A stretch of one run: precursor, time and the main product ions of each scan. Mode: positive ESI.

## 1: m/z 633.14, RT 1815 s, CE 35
331.12 100
487.11 23
605.23 5
325.10 5

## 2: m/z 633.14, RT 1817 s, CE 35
331.11 100
487.12 25
605.30 5
325.06 5

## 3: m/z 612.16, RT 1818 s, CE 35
303.09 100
304.10 69
466.01 22
465.06 19
450.19 10
449.20 7
399.25 7
398.30 5
448.14 5

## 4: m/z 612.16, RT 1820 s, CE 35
303.12 100
304.11 55
465.01 20
466.05 19
450.23 7
449.37 7
399.26 5

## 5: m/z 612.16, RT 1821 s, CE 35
303.07 100
304.10 63
466.05 19
465.02 18
449.35 9
450.24 8
399.27 8
398.27 7
448.42 5

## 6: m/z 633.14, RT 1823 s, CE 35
331.15 100
487.10 26
325.04 7
605.18 5

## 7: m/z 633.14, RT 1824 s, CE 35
331.13 100
487.14 24
325.04 5
605.18 5

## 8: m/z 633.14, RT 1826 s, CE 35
331.11 100
487.20 26
325.09 6
605.19 6

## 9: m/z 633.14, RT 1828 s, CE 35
331.11 100
487.12 27
605.18 6
325.12 6

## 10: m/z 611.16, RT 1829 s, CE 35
303.11 100
449.22 29
398.24 28
464.99 20
448.25 11
397.27 11
578.30 8
399.23 5
450.22 4

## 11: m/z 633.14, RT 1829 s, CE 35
331.13 100
487.10 25
325.17 7
605.26 7

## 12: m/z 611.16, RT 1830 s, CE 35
303.09 100
398.26 73
449.22 69
397.24 32
448.24 30
578.27 21
465.08 20
450.20 11
399.36 10
366.22 10
195.07 10
437.18 9
369.19 7
436.18 5
579.26 5
236.18 5
368.25 4

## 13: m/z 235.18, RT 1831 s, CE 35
86.09 100

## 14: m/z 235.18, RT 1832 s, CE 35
86.10 100

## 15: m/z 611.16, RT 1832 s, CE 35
449.22 100
398.27 96
303.13 70
397.24 43
448.22 41
578.28 34
450.27 17
195.11 15
465.09 14
366.26 14
399.34 14
437.22 12
369.23 10
236.11 7
436.26 7
365.19 6
579.29 5
196.19 5

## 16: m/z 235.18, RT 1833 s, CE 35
86.17 100

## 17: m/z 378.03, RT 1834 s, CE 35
309.97 100

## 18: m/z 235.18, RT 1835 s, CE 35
86.07 100

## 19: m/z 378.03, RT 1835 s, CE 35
310.00 100

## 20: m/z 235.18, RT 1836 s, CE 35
86.10 100

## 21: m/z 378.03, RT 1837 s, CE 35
309.95 100

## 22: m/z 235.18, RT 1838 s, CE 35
86.09 100

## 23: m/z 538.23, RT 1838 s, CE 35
503.05 100
341.04 51
311.14 41
323.13 33
358.87 28
502.40 17
329.12 7
193.07 5

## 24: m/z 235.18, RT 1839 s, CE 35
86.07 100

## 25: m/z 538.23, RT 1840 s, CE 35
502.95 100
341.09 37
311.16 32
323.20 27
358.97 21
329.18 6
340.46 5

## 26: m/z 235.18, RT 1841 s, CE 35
86.09 100

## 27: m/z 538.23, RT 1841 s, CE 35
502.87 100
341.00 48
311.17 34
323.22 26
358.87 19
329.22 6

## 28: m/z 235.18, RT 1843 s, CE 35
86.10 100

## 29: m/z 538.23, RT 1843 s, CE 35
502.79 100
341.02 29
358.89 26
323.17 21
529.51 20
311.22 16
520.48 11
481.30 9
494.88 8
376.33 7
465.10 6
393.45 6
466.56 5
193.24 5
329.02 5
508.40 4
521.34 4
530.34 4

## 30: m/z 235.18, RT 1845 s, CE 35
86.08 100

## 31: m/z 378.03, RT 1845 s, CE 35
309.97 100

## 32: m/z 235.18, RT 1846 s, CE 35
86.08 100

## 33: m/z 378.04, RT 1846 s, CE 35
309.97 100

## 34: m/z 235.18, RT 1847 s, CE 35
86.10 100

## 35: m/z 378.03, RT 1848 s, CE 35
309.98 100

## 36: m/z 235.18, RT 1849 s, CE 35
86.10 100

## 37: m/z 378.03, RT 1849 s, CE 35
310.00 100

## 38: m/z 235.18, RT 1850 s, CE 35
86.10 100

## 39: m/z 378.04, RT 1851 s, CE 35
309.97 100

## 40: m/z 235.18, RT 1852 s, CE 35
86.09 100

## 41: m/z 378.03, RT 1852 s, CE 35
309.94 100

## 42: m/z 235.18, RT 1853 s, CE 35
86.10 100

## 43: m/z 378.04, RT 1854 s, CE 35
309.96 100

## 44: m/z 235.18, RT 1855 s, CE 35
86.08 100

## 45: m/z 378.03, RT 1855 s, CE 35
309.97 100

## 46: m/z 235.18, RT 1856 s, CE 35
86.11 100

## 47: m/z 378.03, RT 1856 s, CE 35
309.96 100

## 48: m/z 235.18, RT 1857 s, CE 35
86.11 100

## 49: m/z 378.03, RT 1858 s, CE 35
309.99 100

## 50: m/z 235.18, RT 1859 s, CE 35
86.10 100

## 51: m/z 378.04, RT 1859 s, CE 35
309.99 100

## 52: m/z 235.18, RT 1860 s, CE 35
86.12 100

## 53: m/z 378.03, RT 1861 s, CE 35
309.99 100

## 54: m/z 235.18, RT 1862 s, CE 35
86.10 100

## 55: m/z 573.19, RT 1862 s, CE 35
411.11 100
543.16 24
393.11 11
381.15 9
309.19 9

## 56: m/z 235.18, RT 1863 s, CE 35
86.10 100

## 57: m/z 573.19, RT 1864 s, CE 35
411.13 100
543.22 27
393.12 12
381.20 10
309.16 9

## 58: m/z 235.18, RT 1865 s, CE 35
86.09 100

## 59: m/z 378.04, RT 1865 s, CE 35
309.96 100

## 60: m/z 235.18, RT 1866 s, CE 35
86.11 100

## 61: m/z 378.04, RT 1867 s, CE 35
309.97 100

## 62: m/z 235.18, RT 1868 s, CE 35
86.07 100

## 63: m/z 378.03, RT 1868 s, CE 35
309.93 100

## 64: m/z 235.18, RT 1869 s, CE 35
86.09 100

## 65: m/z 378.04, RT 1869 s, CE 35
309.98 100

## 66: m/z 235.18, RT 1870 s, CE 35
86.10 100

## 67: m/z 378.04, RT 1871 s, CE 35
309.98 100

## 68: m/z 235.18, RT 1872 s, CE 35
86.09 100

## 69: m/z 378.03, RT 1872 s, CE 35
309.96 100

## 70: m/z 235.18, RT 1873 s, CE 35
86.09 100

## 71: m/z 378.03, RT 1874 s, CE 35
309.95 100

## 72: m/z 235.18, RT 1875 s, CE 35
86.09 100

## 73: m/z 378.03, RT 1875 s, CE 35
310.01 100

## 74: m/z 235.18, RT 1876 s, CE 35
86.12 100

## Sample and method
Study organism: Hevea brasiliensis
Acquired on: LTQ-FT (Thermo Fisher Scientific)
This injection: isolate: KDRI2022_MSR1_SSP002; organism: Hevea brasiliensis; tissue: leaf
Dataset: Hevea brasiliensis leaf metabolite analysis
Repository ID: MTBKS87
